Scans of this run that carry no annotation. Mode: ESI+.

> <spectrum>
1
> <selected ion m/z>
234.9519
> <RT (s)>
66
48.921 / 0.12
120.956 / 0.12
168.926 / 0.18
180.926 / 0.20
183.081 / 0.14
184.931 / 0.13
186.930 / 0.16
186.988 / 0.12
193.943 / 0.19
198.933 / 0.23
200.946 / 0.12
211.912 / 0.14
216.941 / 0.38
234.952 / 1.00
//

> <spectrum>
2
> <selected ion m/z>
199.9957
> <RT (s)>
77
104.959 / 0.13
116.929 / 0.23
120.952 / 0.33
122.950 / 0.16
134.943 / 0.14
136.959 / 0.19
138.960 / 0.62
140.960 / 0.56
156.973 / 1.00
158.970 / 0.56
174.982 / 0.66
175.981 / 0.17
176.982 / 0.57
178.972 / 0.14
//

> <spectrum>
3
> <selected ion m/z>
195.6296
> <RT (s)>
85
107.048 / 0.18
118.031 / 0.12
120.953 / 0.27
129.074 / 0.12
134.941 / 0.25
138.963 / 0.59
147.985 / 0.12
152.953 / 0.12
156.968 / 0.53
163.964 / 0.13
174.070 / 0.11
174.976 / 1.00
176.957 / 0.11
192.994 / 0.16
//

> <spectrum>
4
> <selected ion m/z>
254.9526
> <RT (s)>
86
124.952 / 0.07
140.916 / 0.10
174.985 / 0.07
180.922 / 0.21
183.916 / 0.08
198.931 / 0.46
200.932 / 0.09
216.941 / 0.34
217.942 / 0.07
221.931 / 0.11
234.951 / 1.00
235.952 / 0.18
236.951 / 0.15
252.958 / 0.23
//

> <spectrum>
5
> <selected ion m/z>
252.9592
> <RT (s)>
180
99.988 / 0.26
156.976 / 0.14
163.954 / 0.14
181.921 / 0.16
185.905 / 0.15
198.930 / 0.87
199.924 / 0.18
216.940 / 0.29
230.935 / 0.14
234.954 / 1.00
234.991 / 0.14
235.950 / 0.19
236.951 / 0.21
252.960 / 0.29
//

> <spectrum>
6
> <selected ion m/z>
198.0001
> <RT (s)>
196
106.995 / 0.22
107.048 / 0.21
120.956 / 0.15
122.950 / 0.14
138.954 / 0.42
140.960 / 0.27
152.955 / 0.18
156.965 / 0.33
158.972 / 0.24
174.976 / 1.00
175.977 / 0.17
176.981 / 0.30
192.986 / 0.17
194.989 / 0.16
//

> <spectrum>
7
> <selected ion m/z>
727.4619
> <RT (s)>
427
90.979 / 0.04
171.080 / 0.04
199.089 / 0.04
279.233 / 0.04
302.144 / 0.03
394.812 / 0.03
408.839 / 0.04
501.485 / 0.04
526.132 / 0.03
611.352 / 0.04
617.353 / 0.04
663.073 / 0.03
686.356 / 0.03
727.460 / 1.00
//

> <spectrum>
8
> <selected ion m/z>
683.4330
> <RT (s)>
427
183.101 / 0.03
204.057 / 0.03
269.264 / 0.03
342.360 / 0.04
345.228 / 0.04
375.249 / 0.04
381.815 / 0.03
417.230 / 0.03
420.227 / 0.03
448.817 / 0.03
528.803 / 0.03
541.269 / 0.03
640.922 / 0.03
683.433 / 1.00
//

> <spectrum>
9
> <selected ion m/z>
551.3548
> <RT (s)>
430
289.920 / 0.02
296.325 / 0.02
301.141 / 0.06
339.217 / 0.05
340.223 / 0.02
344.855 / 0.03
345.243 / 0.04
396.374 / 0.03
396.826 / 0.02
418.193 / 0.03
425.211 / 0.03
485.049 / 0.03
510.087 / 0.03
551.355 / 1.00
//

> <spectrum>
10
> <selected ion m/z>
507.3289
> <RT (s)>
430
122.119 / 0.03
127.034 / 0.04
259.120 / 0.06
314.221 / 0.03
322.875 / 0.03
362.840 / 0.03
400.358 / 0.03
416.861 / 0.03
417.043 / 0.03
418.421 / 0.03
420.926 / 0.03
421.227 / 0.05
505.317 / 0.03
507.329 / 1.00
//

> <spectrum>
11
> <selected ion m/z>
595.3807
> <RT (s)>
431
262.171 / 0.05
271.166 / 0.05
301.139 / 0.11
306.124 / 0.06
315.188 / 0.05
315.223 / 0.06
321.245 / 0.07
345.231 / 0.07
357.233 / 0.07
413.834 / 0.06
469.247 / 0.11
508.966 / 0.06
557.146 / 0.05
595.381 / 1.00
//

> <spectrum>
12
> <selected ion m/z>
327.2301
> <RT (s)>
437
107.085 / 0.10
109.102 / 0.11
163.099 / 0.10
184.201 / 0.11
186.220 / 0.18
193.957 / 0.11
239.148 / 0.09
241.079 / 0.11
254.125 / 0.11
266.917 / 0.11
267.906 / 0.12
282.183 / 0.09
300.900 / 0.14
327.228 / 1.00
//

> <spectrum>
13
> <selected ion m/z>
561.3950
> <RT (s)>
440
195.118 / 0.11
218.004 / 0.10
240.923 / 0.13
242.916 / 0.11
293.171 / 0.12
293.972 / 0.10
296.369 / 0.11
321.840 / 0.15
322.818 / 0.10
336.187 / 0.12
341.893 / 0.12
392.280 / 0.13
468.829 / 0.11
561.397 / 1.00
//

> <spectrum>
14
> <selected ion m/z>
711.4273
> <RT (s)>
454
172.809 / 0.11
302.894 / 0.11
304.890 / 0.16
316.057 / 0.12
329.203 / 0.10
362.788 / 0.14
438.867 / 0.10
452.785 / 0.14
462.806 / 0.11
555.938 / 0.11
656.329 / 0.10
667.355 / 0.11
707.516 / 0.17
711.428 / 1.00
//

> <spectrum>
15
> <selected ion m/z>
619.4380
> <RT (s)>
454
212.924 / 0.16
246.917 / 0.22
287.940 / 0.15
289.943 / 0.20
329.964 / 0.15
345.228 / 0.15
353.957 / 0.23
393.964 / 0.15
455.986 / 0.34
475.997 / 0.24
477.987 / 0.32
540.007 / 0.44
558.025 / 0.16
619.443 / 1.00
//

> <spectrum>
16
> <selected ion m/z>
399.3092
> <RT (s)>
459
106.999 / 0.11
118.974 / 0.11
211.063 / 0.10
212.138 / 0.11
217.113 / 0.10
222.106 / 0.11
292.920 / 0.12
308.126 / 0.09
315.378 / 0.11
329.247 / 0.10
337.212 / 0.12
343.133 / 0.10
366.854 / 0.09
399.308 / 1.00
//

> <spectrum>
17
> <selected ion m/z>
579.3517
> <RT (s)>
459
183.781 / 0.07
252.038 / 0.06
259.130 / 0.07
301.140 / 0.08
315.191 / 0.07
325.214 / 0.11
358.887 / 0.06
408.059 / 0.06
429.841 / 0.08
455.305 / 0.06
549.337 / 0.07
576.423 / 0.09
577.426 / 0.07
579.350 / 1.00
//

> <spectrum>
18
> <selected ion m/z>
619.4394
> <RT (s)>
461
321.233 / 0.14
331.953 / 0.15
332.968 / 0.12
363.863 / 0.12
393.968 / 0.24
413.976 / 0.12
415.975 / 0.21
473.978 / 0.13
475.993 / 0.18
476.769 / 0.13
477.987 / 0.34
540.006 / 0.87
558.019 / 0.25
619.438 / 1.00
//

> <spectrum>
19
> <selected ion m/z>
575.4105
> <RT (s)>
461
124.992 / 0.06
168.044 / 0.06
228.924 / 0.08
285.171 / 0.08
298.249 / 0.06
303.183 / 0.08
315.194 / 0.06
321.255 / 0.06
322.239 / 0.06
323.007 / 0.07
324.860 / 0.06
394.867 / 0.07
428.841 / 0.06
575.411 / 1.00
//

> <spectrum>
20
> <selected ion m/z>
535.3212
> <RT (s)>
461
148.981 / 0.07
253.919 / 0.07
267.164 / 0.09
273.196 / 0.07
285.171 / 0.09
290.102 / 0.07
291.194 / 0.07
303.183 / 0.13
321.188 / 0.08
337.270 / 0.07
353.850 / 0.07
449.238 / 0.07
532.386 / 0.15
535.322 / 1.00
//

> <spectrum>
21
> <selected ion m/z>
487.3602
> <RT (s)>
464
133.114 / 0.10
134.107 / 0.12
249.184 / 0.10
255.004 / 0.09
258.956 / 0.10
289.213 / 0.10
292.135 / 0.09
300.887 / 0.12
302.887 / 0.10
373.225 / 0.10
406.174 / 0.11
459.208 / 0.15
485.263 / 0.10
487.359 / 1.00
//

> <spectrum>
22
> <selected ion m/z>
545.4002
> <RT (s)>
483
137.007 / 0.05
161.102 / 0.05
194.087 / 0.06
233.923 / 0.06
240.151 / 0.06
242.080 / 0.05
274.977 / 0.06
327.222 / 0.07
333.030 / 0.05
354.161 / 0.07
490.801 / 0.05
522.968 / 0.05
532.035 / 0.05
545.400 / 1.00
//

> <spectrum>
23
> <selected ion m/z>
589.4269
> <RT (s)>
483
147.106 / 0.10
227.159 / 0.11
235.058 / 0.12
252.234 / 0.11
319.260 / 0.17
320.277 / 0.12
321.237 / 0.12
325.272 / 0.11
327.231 / 0.14
337.306 / 0.09
365.321 / 0.10
374.897 / 0.09
397.852 / 0.11
589.427 / 1.00
//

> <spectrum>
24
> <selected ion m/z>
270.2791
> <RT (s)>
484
105.070 / 0.29
107.086 / 0.24
143.091 / 0.18
145.101 / 0.35
162.107 / 0.19
163.113 / 0.23
175.112 / 0.20
188.120 / 0.18
189.127 / 0.18
189.164 / 0.31
201.162 / 0.34
230.136 / 0.26
258.200 / 0.29
270.280 / 1.00
//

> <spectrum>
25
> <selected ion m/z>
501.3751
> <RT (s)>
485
158.965 / 0.26
159.964 / 0.08
181.007 / 0.09
201.922 / 0.09
257.027 / 0.09
278.900 / 0.08
284.157 / 0.09
311.187 / 0.08
322.862 / 0.09
344.866 / 0.09
420.811 / 0.13
421.814 / 0.09
449.246 / 0.09
501.375 / 1.00
//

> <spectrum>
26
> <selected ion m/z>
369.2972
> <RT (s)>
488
96.103 / 0.10
120.091 / 0.09
145.066 / 0.13
189.011 / 0.10
193.133 / 0.08
197.056 / 0.10
214.147 / 0.09
235.019 / 0.10
257.949 / 0.08
324.327 / 0.17
327.225 / 0.52
328.231 / 0.14
328.277 / 0.09
369.297 / 1.00
//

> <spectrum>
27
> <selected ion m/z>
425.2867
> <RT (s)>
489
164.927 / 0.09
191.107 / 0.08
219.023 / 0.08
220.940 / 0.13
222.909 / 0.09
223.923 / 0.08
225.944 / 0.09
240.919 / 0.11
330.120 / 0.09
341.243 / 0.14
369.282 / 0.09
383.269 / 0.09
387.194 / 0.08
425.286 / 1.00
//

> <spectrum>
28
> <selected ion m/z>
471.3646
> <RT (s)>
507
114.067 / 0.06
140.072 / 0.11
165.012 / 0.08
240.920 / 0.08
255.131 / 0.06
283.160 / 0.07
331.299 / 0.07
337.227 / 0.07
344.220 / 0.07
355.247 / 0.06
379.306 / 0.07
405.257 / 0.07
431.237 / 0.08
471.366 / 1.00
//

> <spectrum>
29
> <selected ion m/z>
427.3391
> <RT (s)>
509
107.053 / 0.09
148.983 / 0.07
173.070 / 0.07
217.083 / 0.09
220.934 / 0.07
220.999 / 0.08
255.052 / 0.07
334.236 / 0.07
339.204 / 0.07
343.166 / 0.09
381.105 / 0.07
384.169 / 0.07
424.493 / 0.07
427.341 / 1.00
//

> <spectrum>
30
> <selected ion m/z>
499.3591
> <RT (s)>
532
80.946 / 0.11
90.978 / 0.09
151.150 / 0.08
158.962 / 0.15
163.000 / 0.10
173.104 / 0.09
216.123 / 0.11
233.148 / 0.08
300.878 / 0.10
365.135 / 0.09
365.291 / 0.10
371.211 / 0.10
413.943 / 0.09
499.360 / 1.00
//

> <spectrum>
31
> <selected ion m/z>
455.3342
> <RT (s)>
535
126.103 / 0.15
135.043 / 0.19
184.887 / 0.15
200.934 / 0.15
215.111 / 0.14
240.922 / 0.14
284.982 / 0.15
310.021 / 0.15
326.213 / 0.15
363.234 / 0.16
368.371 / 0.15
409.237 / 0.17
417.336 / 0.16
455.334 / 1.00
//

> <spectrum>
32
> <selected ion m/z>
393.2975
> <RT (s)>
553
133.061 / 0.06
135.078 / 0.09
149.024 / 1.00
149.058 / 0.06
150.026 / 0.07
163.082 / 0.07
166.104 / 0.07
167.040 / 0.07
173.086 / 0.06
184.886 / 0.07
186.888 / 0.13
196.066 / 0.08
349.235 / 0.13
391.288 / 0.12
//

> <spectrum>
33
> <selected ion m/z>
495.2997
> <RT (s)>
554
121.013 / 0.05
145.903 / 0.06
158.964 / 0.10
158.995 / 0.06
177.105 / 0.05
184.891 / 0.09
210.021 / 0.06
226.965 / 0.05
242.848 / 0.06
354.078 / 0.06
361.195 / 0.06
383.300 / 0.06
452.492 / 0.05
495.299 / 1.00
//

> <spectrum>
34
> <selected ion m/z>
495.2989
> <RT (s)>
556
123.119 / 0.13
158.962 / 0.21
162.909 / 0.14
214.007 / 0.13
214.082 / 0.15
226.954 / 0.18
231.055 / 0.14
243.015 / 0.13
270.875 / 0.16
344.888 / 0.14
359.190 / 0.12
360.923 / 0.12
412.173 / 0.13
495.299 / 1.00
//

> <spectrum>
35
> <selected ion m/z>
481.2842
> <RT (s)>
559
137.028 / 0.09
148.987 / 0.09
168.991 / 0.09
182.898 / 0.10
213.112 / 0.09
240.913 / 0.16
278.124 / 0.09
322.857 / 0.09
331.165 / 0.09
343.227 / 0.09
343.295 / 0.09
397.297 / 0.09
433.332 / 0.09
481.285 / 1.00
//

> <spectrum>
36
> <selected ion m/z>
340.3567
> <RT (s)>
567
88.075 / 0.13
99.009 / 0.10
100.112 / 0.13
103.011 / 0.12
156.148 / 0.11
165.094 / 0.19
215.111 / 0.12
251.020 / 0.10
284.292 / 0.19
295.368 / 0.15
321.127 / 0.11
322.322 / 0.10
338.341 / 0.16
340.358 / 1.00
//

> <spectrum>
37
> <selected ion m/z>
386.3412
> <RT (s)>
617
95.082 / 0.12
109.068 / 0.11
114.133 / 0.13
124.111 / 0.12
174.097 / 0.11
184.034 / 0.10
184.887 / 0.10
209.086 / 0.11
215.258 / 0.15
249.077 / 0.13
303.060 / 0.10
370.309 / 0.11
384.173 / 0.10
386.340 / 1.00
//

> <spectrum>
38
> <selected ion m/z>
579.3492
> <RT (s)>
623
82.947 / 0.11
90.975 / 0.19
135.004 / 0.12
158.969 / 0.12
175.040 / 0.10
193.041 / 0.11
200.059 / 0.10
236.985 / 0.12
281.116 / 0.11
327.228 / 0.26
373.237 / 0.13
405.257 / 0.11
449.255 / 0.15
579.348 / 1.00
//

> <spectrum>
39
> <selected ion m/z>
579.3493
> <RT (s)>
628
70.993 / 0.12
107.968 / 0.13
158.974 / 0.18
203.070 / 0.15
205.010 / 0.13
243.081 / 0.14
276.992 / 0.14
327.230 / 0.20
369.177 / 0.14
373.239 / 0.21
412.259 / 0.18
441.319 / 0.13
483.225 / 0.14
579.350 / 1.00
//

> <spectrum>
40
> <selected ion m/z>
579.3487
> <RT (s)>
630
90.979 / 0.12
136.017 / 0.11
139.055 / 0.11
148.986 / 0.17
181.120 / 0.09
212.008 / 0.09
229.204 / 0.10
245.003 / 0.10
246.081 / 0.09
327.227 / 0.19
341.195 / 0.13
373.230 / 0.14
576.424 / 0.09
579.348 / 1.00
//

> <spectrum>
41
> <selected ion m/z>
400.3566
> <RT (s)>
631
98.983 / 0.09
131.120 / 0.10
133.068 / 0.09
133.105 / 0.08
135.010 / 0.11
162.997 / 0.09
164.081 / 0.09
170.151 / 0.10
172.131 / 0.16
233.076 / 0.13
235.080 / 0.10
345.195 / 0.08
384.356 / 0.08
400.356 / 1.00
//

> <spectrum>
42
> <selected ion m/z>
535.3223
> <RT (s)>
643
161.102 / 0.14
162.998 / 0.68
165.017 / 0.14
184.890 / 0.13
195.002 / 0.13
199.002 / 0.14
245.065 / 0.13
255.055 / 0.13
301.201 / 0.14
315.141 / 0.13
325.201 / 0.13
399.276 / 0.13
492.886 / 0.14
535.324 / 1.00
//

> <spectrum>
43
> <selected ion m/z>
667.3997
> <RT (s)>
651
132.990 / 0.17
166.132 / 0.21
226.950 / 0.35
233.093 / 0.15
273.209 / 0.15
362.923 / 0.13
364.246 / 0.13
387.178 / 0.13
394.863 / 0.13
395.060 / 0.13
409.759 / 0.19
495.820 / 0.16
582.305 / 0.13
667.401 / 1.00
//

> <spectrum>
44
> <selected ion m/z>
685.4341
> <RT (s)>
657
108.028 / 0.11
174.995 / 0.11
190.048 / 0.10
221.000 / 0.10
255.057 / 0.09
287.165 / 0.09
343.220 / 0.14
447.185 / 0.09
551.325 / 0.10
565.043 / 0.10
605.435 / 0.11
612.395 / 0.09
683.434 / 0.09
685.434 / 1.00
//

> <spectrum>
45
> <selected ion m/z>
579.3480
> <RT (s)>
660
90.028 / 0.11
97.113 / 0.09
106.952 / 0.10
155.029 / 0.12
184.886 / 0.08
213.054 / 0.09
230.017 / 0.09
315.145 / 0.10
319.373 / 0.09
327.226 / 0.24
441.218 / 0.09
445.152 / 0.09
493.219 / 0.10
579.346 / 1.00
//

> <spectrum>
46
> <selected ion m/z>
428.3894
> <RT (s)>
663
90.979 / 0.09
155.104 / 0.08
158.964 / 0.11
160.077 / 0.09
167.028 / 0.09
191.110 / 0.08
203.802 / 0.09
227.030 / 0.08
255.062 / 0.09
259.130 / 0.08
263.177 / 0.09
299.190 / 0.08
374.132 / 0.08
428.391 / 1.00
//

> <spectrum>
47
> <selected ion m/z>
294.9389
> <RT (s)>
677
90.975 / 0.29
115.964 / 1.00
117.959 / 0.70
118.970 / 0.14
119.957 / 0.10
133.934 / 0.11
158.966 / 0.34
171.101 / 0.11
184.034 / 0.12
213.940 / 0.11
226.111 / 0.11
229.955 / 0.26
237.172 / 0.11
254.283 / 0.16
//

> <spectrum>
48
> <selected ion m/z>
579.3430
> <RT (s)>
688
111.044 / 0.10
117.955 / 0.11
155.024 / 0.09
161.019 / 0.09
184.881 / 0.09
233.072 / 0.09
279.172 / 0.09
288.124 / 0.09
327.224 / 0.38
344.214 / 0.10
373.241 / 0.09
378.163 / 0.10
447.204 / 0.11
579.349 / 1.00
//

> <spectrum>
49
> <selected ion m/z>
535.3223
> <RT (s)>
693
90.974 / 0.11
135.078 / 0.11
158.964 / 0.14
162.991 / 0.12
181.010 / 0.12
193.005 / 0.11
216.062 / 0.11
279.083 / 0.10
287.046 / 0.10
343.243 / 0.10
399.030 / 0.11
401.181 / 0.11
448.063 / 0.10
535.325 / 1.00
//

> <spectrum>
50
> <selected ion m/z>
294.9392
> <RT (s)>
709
90.978 / 0.12
95.086 / 0.14
98.959 / 0.18
115.964 / 1.00
116.972 / 0.13
117.961 / 0.69
119.957 / 0.17
139.116 / 0.10
144.139 / 0.11
147.954 / 0.12
158.963 / 0.39
159.173 / 0.13
191.115 / 0.12
275.264 / 0.12
//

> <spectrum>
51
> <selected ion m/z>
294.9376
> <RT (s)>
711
54.057 / 0.13
63.887 / 0.17
115.963 / 1.00
116.968 / 0.26
117.959 / 0.50
118.960 / 0.13
119.954 / 0.19
121.952 / 0.13
128.961 / 0.14
133.976 / 0.25
135.972 / 0.14
158.962 / 0.29
247.967 / 0.15
249.963 / 0.14
//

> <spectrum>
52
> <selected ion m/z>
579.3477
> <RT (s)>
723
90.977 / 0.11
148.976 / 0.10
183.064 / 0.11
193.014 / 0.11
205.015 / 0.11
255.062 / 0.11
263.866 / 0.14
305.125 / 0.12
315.191 / 0.11
327.222 / 0.15
328.229 / 0.10
354.946 / 0.13
359.229 / 0.11
579.349 / 1.00
//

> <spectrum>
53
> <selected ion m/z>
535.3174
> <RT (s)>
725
140.036 / 0.11
143.009 / 0.10
158.960 / 0.12
162.995 / 0.18
201.080 / 0.11
203.036 / 0.11
255.069 / 0.18
289.059 / 0.11
372.137 / 0.12
408.769 / 0.11
533.292 / 0.21
533.328 / 0.12
533.430 / 0.13
535.321 / 1.00
//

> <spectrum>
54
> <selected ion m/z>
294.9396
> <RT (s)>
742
90.978 / 0.30
97.954 / 0.17
99.947 / 0.14
115.963 / 1.00
116.992 / 0.12
117.960 / 1.00
118.972 / 0.14
119.957 / 0.44
135.971 / 0.32
143.962 / 0.13
172.090 / 0.13
229.956 / 0.28
249.960 / 0.12
255.300 / 0.12
//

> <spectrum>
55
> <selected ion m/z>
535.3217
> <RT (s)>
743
155.035 / 0.14
162.997 / 0.20
197.095 / 0.13
207.027 / 0.18
217.040 / 0.12
240.028 / 0.11
279.984 / 0.12
351.126 / 0.13
357.005 / 0.12
413.928 / 0.14
487.421 / 0.12
489.301 / 0.11
532.371 / 0.16
535.326 / 1.00
//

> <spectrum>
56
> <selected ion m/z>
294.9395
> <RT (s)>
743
90.977 / 0.10
115.963 / 1.00
116.970 / 0.10
117.959 / 0.48
119.954 / 0.26
120.951 / 0.08
149.102 / 0.10
211.947 / 0.13
212.246 / 0.08
216.095 / 0.08
229.958 / 0.09
247.286 / 0.10
248.987 / 0.09
254.280 / 0.11
//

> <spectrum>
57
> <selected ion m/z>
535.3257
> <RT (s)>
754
126.985 / 0.11
135.008 / 0.12
162.998 / 0.15
233.070 / 0.10
238.163 / 0.10
249.006 / 0.13
287.121 / 0.10
357.157 / 0.13
371.205 / 0.10
373.234 / 0.12
377.084 / 0.11
409.206 / 0.11
467.248 / 0.10
535.327 / 1.00
//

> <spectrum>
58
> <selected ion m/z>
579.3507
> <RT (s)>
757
90.975 / 0.09
124.082 / 0.09
149.065 / 0.09
158.962 / 0.09
213.007 / 0.10
241.048 / 0.08
255.060 / 0.13
283.085 / 0.09
327.227 / 0.14
428.125 / 0.09
448.450 / 0.09
507.248 / 0.11
577.466 / 0.09
579.348 / 1.00
//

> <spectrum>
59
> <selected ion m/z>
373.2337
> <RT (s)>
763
119.086 / 0.12
151.076 / 0.12
168.902 / 0.16
192.800 / 0.13
193.101 / 0.16
219.172 / 0.11
230.118 / 0.11
259.140 / 0.11
299.208 / 0.11
325.218 / 0.29
327.231 / 1.00
328.224 / 0.17
371.145 / 0.13
371.200 / 0.19
//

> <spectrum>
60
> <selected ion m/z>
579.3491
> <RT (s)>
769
165.917 / 0.12
180.951 / 0.13
228.097 / 0.13
246.077 / 0.12
260.895 / 0.15
273.186 / 0.13
279.163 / 0.13
327.228 / 0.34
352.229 / 0.13
373.234 / 0.19
443.156 / 0.13
445.131 / 0.19
577.313 / 0.13
579.348 / 1.00
//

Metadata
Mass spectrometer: maXis
Run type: blank
Method: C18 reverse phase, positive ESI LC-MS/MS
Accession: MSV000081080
